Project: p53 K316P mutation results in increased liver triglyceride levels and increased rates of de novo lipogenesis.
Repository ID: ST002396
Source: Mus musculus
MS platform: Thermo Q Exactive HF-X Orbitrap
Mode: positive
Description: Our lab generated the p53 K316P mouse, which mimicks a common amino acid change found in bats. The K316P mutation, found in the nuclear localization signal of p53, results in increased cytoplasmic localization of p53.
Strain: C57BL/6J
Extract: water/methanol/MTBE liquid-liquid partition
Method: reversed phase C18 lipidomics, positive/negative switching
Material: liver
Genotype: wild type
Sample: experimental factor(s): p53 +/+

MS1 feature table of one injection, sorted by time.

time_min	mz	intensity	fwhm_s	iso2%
12.88	399.253	1.6e7	5	-
12.88	727.566	1.6e7	7	-
12.88	523.379	1.5e7	7	-
12.88	699.536	1.5e7	7	20
12.88	545.509	1.5e7	5	-
12.88	599.556	1.4e7	7	-
12.88	237.112	1.4e7	5	-
12.88	896.747	1.4e7	7	23
12.88	441.300	1.3e7	7	-
12.88	455.316	1.2e7	7	-
12.88	685.519	1.1e7	5	-
12.88	839.661	1.0e7	7	-
12.88	854.706	1.0e7	5	-
12.88	331.191	9.7e6	7	-
12.88	961.669	9.1e6	10	-
12.88	617.457	8.8e6	5	-
12.88	477.446	8.4e6	5	-
12.88	631.473	8.0e6	5	-
12.88	507.348	7.5e6	7	-
12.88	589.426	7.4e6	7	-
12.88	481.332	7.1e6	5	-
12.88	575.411	6.9e6	7	-
12.88	373.238	6.9e6	7	-
12.88	657.489	6.7e6	5	-
12.88	263.128	6.7e6	7	-
12.88	251.128	6.4e6	7	-
12.88	643.472	6.4e6	7	-
12.88	231.102	6.1e6	7	-
12.88	549.395	6.0e6	5	-
12.88	387.254	5.8e6	5	-
12.88	725.551	5.8e6	5	-
12.88	395.368	5.4e6	5	-
12.88	495.347	5.3e6	5	-
12.88	563.410	5.2e6	7	-
12.88	381.243	5.2e6	5	-
12.88	205.086	5.2e6	5	-
12.88	521.364	5.1e6	7	-
12.88	682.671	5.1e6	7	-
12.88	611.557	5.0e6	7	-
12.88	409.383	5.0e6	5	-
